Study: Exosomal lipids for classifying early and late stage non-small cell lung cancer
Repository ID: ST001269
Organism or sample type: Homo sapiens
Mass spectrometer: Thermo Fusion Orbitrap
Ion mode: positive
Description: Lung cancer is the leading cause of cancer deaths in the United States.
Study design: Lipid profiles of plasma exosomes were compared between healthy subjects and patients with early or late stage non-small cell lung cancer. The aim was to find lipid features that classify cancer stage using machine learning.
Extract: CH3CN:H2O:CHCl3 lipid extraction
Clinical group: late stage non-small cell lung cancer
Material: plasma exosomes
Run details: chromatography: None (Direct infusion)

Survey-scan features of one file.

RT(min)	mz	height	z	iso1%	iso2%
1.50	226.951	7.0e5	-	-	-
1.50	520.333	5.8e5	1	25	-
1.50	430.914	5.3e5	-	-	-
1.50	300.202	5.2e5	-	-	-
1.50	209.117	4.2e5	-	-	-
1.50	249.185	4.0e5	1	16	-
1.50	179.107	3.6e5	-	-	-
1.50	239.149	3.4e5	-	-	-
1.50	255.159	3.4e5	-	-	-
1.50	327.201	3.0e5	1	19	-
1.50	217.159	2.7e5	-	-	-
1.50	556.860	2.6e5	-	-	-
1.50	692.480	2.4e5	1	47	-
1.50	277.216	2.3e5	-	-	-
1.50	333.204	2.2e5	-	-	-
1.50	420.885	2.2e5	-	-	-
1.50	488.872	2.1e5	-	-	-
1.50	283.190	2.0e5	-	-	-
1.50	472.275	2.0e5	1	23	-
1.50	225.112	1.7e5	-	-	-
1.50	207.174	1.7e5	-	-	-
1.50	694.496	1.6e5	1	50	-
1.50	283.175	1.5e5	-	-	-
1.50	331.224	1.5e5	-	-	-
1.50	428.249	1.4e5	-	-	-
1.50	336.326	1.3e5	-	-	-
1.50	272.258	1.3e5	-	-	-
1.50	253.180	1.2e5	-	-	-
1.50	277.180	1.2e5	-	-	-
1.50	265.180	1.2e5	-	-	-
1.50	251.164	1.2e5	-	-	-
1.50	303.193	1.1e5	-	-	-
1.50	349.178	1.1e5	-	-	-
1.50	352.898	1.1e5	-	-	-
1.50	275.162	1.1e5	-	-	-
1.50	299.185	1.0e5	-	-	-
1.50	191.107	1.0e5	-	-	-
1.50	237.148	9.9e4	-	-	-
1.50	271.154	9.9e4	-	-	-
1.50	267.195	9.5e4	-	-	-
1.50	269.138	9.0e4	-	-	-
1.50	299.162	8.9e4	-	-	-
1.50	205.159	8.4e4	-	-	-
1.50	332.316	8.2e4	-	-	-
1.50	267.159	7.8e4	-	-	-
1.50	411.431	7.7e4	-	-	-
1.50	569.454	7.6e4	1	53	-
1.50	437.186	7.5e4	-	-	-
1.50	233.154	7.3e4	-	-	-
1.50	269.175	7.3e4	-	-	-
1.50	564.447	7.3e4	-	-	-
1.50	225.149	6.9e4	-	-	-
1.50	606.546	6.8e4	-	-	-
1.50	652.500	6.7e4	-	-	-
1.50	281.175	6.5e4	-	-	-
1.50	838.838	6.4e4	-	-	-
1.50	608.473	6.4e4	-	-	-
1.50	328.248	6.4e4	-	-	-
1.50	285.170	6.3e4	-	-	-
1.50	384.223	6.3e4	-	-	-
1.50	674.672	6.2e4	-	-	-
1.50	329.243	6.0e4	-	-	-
1.50	203.143	6.0e4	-	-	-
1.50	573.161	5.9e4	-	-	-
1.50	474.291	5.8e4	-	-	-
1.50	211.133	5.7e4	-	-	-
1.50	478.844	5.7e4	-	-	-
1.50	549.507	5.6e4	-	-	-
1.50	211.096	5.5e4	-	-	-
1.50	189.164	5.5e4	-	-	-
1.50	291.195	5.4e4	-	-	-
1.50	197.117	5.3e4	-	-	-
1.50	367.196	5.3e4	-	-	-
1.50	223.169	5.1e4	-	-	-
1.50	538.431	4.9e4	-	-	-
1.50	207.138	4.9e4	-	-	-
1.50	696.526	4.7e4	-	-	-
1.50	548.828	4.6e4	-	-	-
1.50	181.122	4.6e4	-	-	-
1.50	301.211	4.3e4	-	-	-
1.50	255.123	4.3e4	-	-	-
1.50	606.370	4.1e4	-	-	-
1.50	218.920	3.6e4	-	-	-
1.59	202.078	2.9e6	1	16	-
1.59	203.086	8.6e5	1	17	-
1.59	529.462	6.2e5	1	33	-
1.59	161.096	2.5e5	-	-	-
1.59	578.514	2.4e5	1	42	-
1.59	223.133	1.9e5	-	-	-
1.59	239.128	1.9e5	-	-	-
1.59	583.470	1.7e5	-	-	-
1.59	241.143	1.4e5	-	-	-
1.59	473.399	1.2e5	-	-	-
1.59	281.211	1.1e5	-	-	-
1.59	313.201	9.5e4	-	-	-
1.59	309.206	9.5e4	-	-	-
1.59	253.143	8.6e4	-	-	-
1.59	311.222	8.3e4	-	-	-
1.59	564.499	8.0e4	-	-	-
1.59	279.232	7.8e4	-	-	-
1.59	263.164	7.2e4	-	-	-
1.59	295.190	7.1e4	-	-	-
1.59	309.242	6.6e4	-	-	-
1.59	201.089	5.4e4	-	-	-
1.87	205.101	2.5e3	-	-	-
1.87	1214.474	1.1e3	-	-	-
1.87	190.073	6.6e2	-	-	-
1.87	202.082	5.6e2	-	-	-
1.87	202.086	3.6e2	-	-	-
1.87	201.971	3.3e2	-	-	-
1.97	202.074	9.0e2	-	-	-
1.97	1586.194	6.7e2	-	-	-
1.97	202.184	4.5e2	-	-	-
1.97	203.089	3.0e2	-	-	-
2.07	203.085	1.3e5	1	19	-
2.07	203.081	9.3e4	-	-	-
2.07	190.078	4.1e2	-	-	-
2.17	205.097	1.4e3	-	-	-
2.17	200.062	1.3e3	-	-	-
2.17	1214.495	1.2e3	-	-	-
2.17	214.065	1.0e3	-	-	-
2.17	1214.484	7.6e2	-	-	-
2.17	1586.241	5.4e2	-	-	-
2.26	203.085	1.4e5	1	18	-
2.26	202.080	1.9e3	-	-	-
2.26	215.073	1.8e3	1	17	-
2.26	1214.651	1.2e3	-	-	-
2.26	202.081	1.0e3	-	-	-
2.26	345.502	3.7e2	-	-	-
2.26	201.642	3.2e2	-	-	-
2.36	201.070	2.3e3	1	20	-
2.36	202.080	1.4e3	-	-	-
2.36	1214.665	1.0e3	-	-	-
2.36	202.075	8.7e2	-	-	-
2.36	345.504	5.0e2	-	-	-
2.36	1586.374	4.9e2	-	-	-
2.36	777.325	4.6e2	-	-	-
2.36	1586.353	3.1e2	-	-	-
2.46	1214.592	1.6e3	-	-	-
2.46	190.065	9.1e2	-	-	-
2.46	1214.546	8.4e2	-	-	-
2.46	216.081	7.0e2	-	-	-
2.46	218.073	5.0e2	-	-	-
2.56	205.092	2.2e3	-	-	-
2.56	1214.966	1.2e3	-	-	-
2.56	1214.847	1.1e3	-	-	-
2.56	178.078	5.1e2	-	-	-
2.56	202.072	3.3e2	-	-	-
2.65	202.081	1.2e3	-	-	-
2.65	192.093	1.0e3	-	-	-
2.65	206.105	6.8e2	-	-	-
2.65	219.080	6.5e2	-	-	-
2.65	205.088	5.2e2	-	-	-
2.95	384.217	1.3e6	1	20	-
2.95	348.181	2.7e5	-	-	-
2.95	716.333	2.6e5	-	-	-
2.95	732.374	2.5e5	1	48	-
2.95	624.330	2.0e5	-	-	-
3.04	590.426	2.5e6	1	34	4
3.04	634.453	2.5e6	1	34	4
3.04	546.400	2.5e6	1	31	5
3.04	502.374	2.3e6	1	27	2
3.04	678.479	2.0e6	1	36	-
3.04	353.136	1.7e6	1	18	-
3.04	458.348	1.7e6	1	26	-
3.04	722.505	1.6e6	1	42	6
3.04	399.251	1.1e6	1	19	-
3.04	766.531	1.1e6	1	42	-
3.04	419.316	9.4e5	1	24	-
3.04	594.494	8.9e5	1	31	-
3.04	427.378	7.9e5	1	24	-
3.04	550.468	7.6e5	1	29	-
3.04	414.321	7.0e5	1	20	-
3.04	638.520	7.0e5	1	30	-
3.04	444.405	5.8e5	1	24	-
3.04	810.557	5.0e5	1	42	-
3.04	449.360	4.7e5	1	25	-
3.04	441.298	4.3e5	1	33	-
3.04	402.228	4.3e5	-	-	-
3.04	682.547	4.2e5	1	39	-
3.04	391.284	4.0e5	1	28	-
3.04	485.204	3.8e5	-	-	-
3.04	371.147	3.2e5	1	29	-
3.04	447.347	3.1e5	1	30	-
3.04	413.266	2.7e5	1	32	-
3.04	393.201	2.7e5	-	-	-
3.04	726.573	2.4e5	-	-	-
3.04	436.309	2.2e5	2	32	-
3.04	854.584	2.1e5	1	50	-
3.04	487.202	2.1e5	-	-	-
3.04	463.223	2.0e5	-	-	-
3.04	399.347	1.9e5	-	-	-
3.04	604.442	1.9e5	-	-	-
3.04	528.499	1.8e5	-	-	-
3.04	530.369	1.8e5	-	-	-
3.04	457.219	1.7e5	-	-	-
3.04	418.222	1.7e5	-	-	-
3.04	560.416	1.6e5	-	-	-
3.04	389.113	1.6e5	-	-	-
3.04	370.295	1.6e5	-	-	-
